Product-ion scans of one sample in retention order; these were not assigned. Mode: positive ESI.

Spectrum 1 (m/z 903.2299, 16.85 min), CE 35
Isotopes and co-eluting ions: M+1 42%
389.0950	999
551.1800	121

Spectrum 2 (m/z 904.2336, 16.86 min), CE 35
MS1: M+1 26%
389.1587	999
390.0912	153
551.0804	117
552.0857	27

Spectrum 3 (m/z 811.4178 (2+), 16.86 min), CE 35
308.2186	43
456.3745	23
666.0767	218
666.9656	37
679.7548	335
680.5579	439
722.6353	176
723.5568	31
727.5968	71
728.5356	33
736.5782	999
737.4018	131
780.3612	22
788.0752	147
788.9637	23
793.4005	108
994.3853	33
995.4209	23
1065.3466	74
1066.4114	61
1164.3915	197
1165.4775	133
1166.4426	38
1221.5149	92
1222.5789	68
1223.4874	26

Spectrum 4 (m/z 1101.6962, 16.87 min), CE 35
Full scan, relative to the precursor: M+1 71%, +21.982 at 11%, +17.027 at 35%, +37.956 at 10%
339.0909	67
357.2565	22
372.1231	30
391.3026	27
485.3154	177
486.2662	132
504.1852	50
514.2432	38
536.1997	32
598.2843	32
607.2783	108
632.1948	25
647.3201	273
665.2507	999
745.3738	32
834.2917	47
875.5067	21
891.2048	28
892.2904	84
970.5327	37
988.3696	32
1043.2542	232
1083.5480	229

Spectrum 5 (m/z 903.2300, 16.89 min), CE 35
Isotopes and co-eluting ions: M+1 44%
389.1334	999
551.1215	111

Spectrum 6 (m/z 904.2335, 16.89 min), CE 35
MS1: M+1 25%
389.1586	999
390.1051	172
551.0745	112
552.1757	24

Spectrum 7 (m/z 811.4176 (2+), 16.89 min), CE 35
308.3136	22
456.2374	22
665.7252	101
666.4285	187
680.0627	645
681.0053	108
713.9518	27
722.5984	149
723.4756	42
727.3666	44
728.1030	49
736.6071	999
737.5448	169
787.6764	45
788.3991	92
789.1217	36
793.0926	65
793.8610	41
994.4252	42
995.3292	31
1065.3425	69
1066.4279	67
1164.5404	167
1165.5211	131
1166.6248	44
1221.4906	98
1222.4696	82
1223.4839	22

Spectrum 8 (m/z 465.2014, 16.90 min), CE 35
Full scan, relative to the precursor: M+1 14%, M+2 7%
201.1647	85
219.2112	112
247.1227	23
348.1412	154
401.0642	22
429.1173	152
447.0779	999

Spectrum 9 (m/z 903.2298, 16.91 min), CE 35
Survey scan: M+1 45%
389.0992	999
551.1418	119

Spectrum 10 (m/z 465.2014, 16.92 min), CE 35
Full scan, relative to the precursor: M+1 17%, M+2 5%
201.1962	83
219.2217	116
247.1232	21
348.1592	157
401.1731	25
429.1266	158
447.1175	999

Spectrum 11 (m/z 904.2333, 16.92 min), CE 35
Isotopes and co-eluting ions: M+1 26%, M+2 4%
389.1390	999
390.1265	164
551.1077	121
552.1255	24

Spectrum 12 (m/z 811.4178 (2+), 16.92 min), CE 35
308.1919	31
456.2864	22
666.0986	267
666.9296	41
671.1735	24
680.0540	707
680.9900	99
722.3535	93
722.9680	129
727.6924	52
728.4517	27
736.5517	999
737.3948	204
788.0930	165
788.9196	33
792.6384	30
793.3637	55
794.0153	37
994.3826	47
995.4119	27
1065.4114	89
1066.4248	64
1164.4910	184
1165.5002	121
1166.5198	44
1221.4542	109
1222.4457	75
1223.4083	27

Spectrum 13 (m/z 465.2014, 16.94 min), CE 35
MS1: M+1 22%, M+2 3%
201.2117	87
219.1683	108
247.1712	24
348.0898	148
401.1132	23
429.0817	149
447.0994	999

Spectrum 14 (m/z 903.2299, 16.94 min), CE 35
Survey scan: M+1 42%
389.1191	999
551.1261	117

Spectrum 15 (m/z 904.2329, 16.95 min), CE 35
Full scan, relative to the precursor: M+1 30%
389.1127	999
390.1499	160
551.0878	118
552.1739	26

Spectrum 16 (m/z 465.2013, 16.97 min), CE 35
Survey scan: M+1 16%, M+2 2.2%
201.1621	83
219.1063	123
247.1597	21
348.0771	153
429.1139	150
447.1050	999

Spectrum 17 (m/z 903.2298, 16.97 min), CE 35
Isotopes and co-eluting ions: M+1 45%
389.0953	999
551.1883	123

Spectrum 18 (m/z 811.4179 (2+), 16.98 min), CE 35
308.2543	46
439.1765	24
666.1265	309
666.9407	61
671.3896	25
680.0776	972
680.9566	159
722.6522	228
723.4418	44
727.5387	42
728.1724	57
736.2341	545
737.0060	999
780.2429	24
788.0715	181
788.8703	61
793.0268	86
793.9548	68
994.4406	47
995.4055	40
1065.3634	102
1066.4514	90
1164.4336	231
1165.5057	186
1166.5161	65
1221.4662	150
1222.4476	127
1223.4406	48

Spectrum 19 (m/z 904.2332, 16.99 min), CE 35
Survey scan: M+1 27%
389.1204	999
390.1564	161
551.0927	117
552.0808	28

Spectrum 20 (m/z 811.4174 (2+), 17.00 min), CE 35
308.2015	34
456.1436	20
666.0762	196
666.8403	52
679.7465	406
680.5029	366
722.6371	161
723.5619	33
727.5781	53
728.5451	35
736.5725	999
737.4377	152
780.2960	21
787.8519	97
788.6727	94
793.1514	69
794.1047	39
994.3234	39
995.4107	29
1065.4072	92
1066.4807	40
1164.4961	218
1165.4747	166
1166.4773	37
1221.4717	93
1222.5354	67
1223.5730	25

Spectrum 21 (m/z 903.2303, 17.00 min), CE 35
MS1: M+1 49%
389.1320	999
551.1140	129

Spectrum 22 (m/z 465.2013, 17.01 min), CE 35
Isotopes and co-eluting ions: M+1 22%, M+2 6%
201.1981	81
219.2306	116
247.0709	30
348.1639	168
401.1408	23
429.1829	169
447.1161	999

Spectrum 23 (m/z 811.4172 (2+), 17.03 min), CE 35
308.2069	35
538.4771	21
612.2718	25
666.0620	257
666.8957	31
671.2973	25
680.1052	701
680.9865	179
722.3160	90
722.9903	157
727.8100	99
736.5818	999
737.3554	244
737.9853	42
780.3427	22
788.1429	142
788.9395	30
793.1190	67
793.9500	76
994.4441	47
995.5000	35
1065.3486	133
1066.3698	74
1164.4731	183
1165.5223	205
1166.5592	69
1221.5596	108
1222.5402	86

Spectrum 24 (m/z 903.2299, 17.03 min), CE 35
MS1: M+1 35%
389.1252	999
551.1375	119

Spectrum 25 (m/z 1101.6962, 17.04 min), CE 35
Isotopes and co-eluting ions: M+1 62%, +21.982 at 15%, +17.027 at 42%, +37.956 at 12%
339.0624	44
391.2855	33
485.3326	122
486.3317	82
504.2183	60
514.1466	22
598.3612	24
607.2369	81
632.3068	20
646.7433	21
647.3887	215
665.1885	999
834.2065	23
874.3676	25
891.4192	41
892.2140	36
970.3560	29
988.4580	32
1043.3312	171
1083.4753	195

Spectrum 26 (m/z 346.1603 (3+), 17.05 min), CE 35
297.9747	117
307.2931	118
313.3928	65
331.0207	579
332.0450	37
396.6883	26
410.8202	50
437.5092	52
446.3466	328
451.4628	21
460.4485	434
469.3800	999

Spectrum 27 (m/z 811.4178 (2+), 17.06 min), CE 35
308.1609	33
657.6729	27
666.1317	245
666.9710	34
671.4586	23
679.7531	385
680.4768	506
722.6480	183
723.5678	38
727.6779	59
728.3307	33
736.5341	999
737.4741	202
780.4441	22
787.8771	113
788.5246	85
792.7861	39
793.3903	54
794.1198	45
994.3430	52
1065.4419	78
1066.4189	73
1164.4895	215
1165.4800	155
1166.4888	51
1221.5393	110
1222.5270	80
1223.6649	29

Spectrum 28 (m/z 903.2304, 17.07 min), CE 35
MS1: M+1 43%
389.1299	999
551.0499	134

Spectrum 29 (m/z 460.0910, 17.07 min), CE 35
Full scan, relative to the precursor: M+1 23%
147.0763	999
338.8296	322

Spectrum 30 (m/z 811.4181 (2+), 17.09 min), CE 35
308.1900	30
538.2130	21
657.4557	22
666.0410	225
666.9066	51
679.8466	366
680.4767	416
722.6822	189
723.5460	36
727.6651	69
728.4123	24
736.5350	999
737.3642	187
780.2836	25
787.8148	79
788.5320	108
793.1590	71
794.0732	29
994.3726	50
995.3795	25
1065.3984	82
1066.4070	62
1164.4393	198
1165.5066	156
1166.4988	45
1221.4585	99
1222.4976	95
1223.6077	22

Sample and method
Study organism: Spinacia oleracea
Acquired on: LTQ-FT (Thermo Fisher Scientific)
Run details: treatment: no film; tissue: leaf; organism: Spinacia oleracea
Accession: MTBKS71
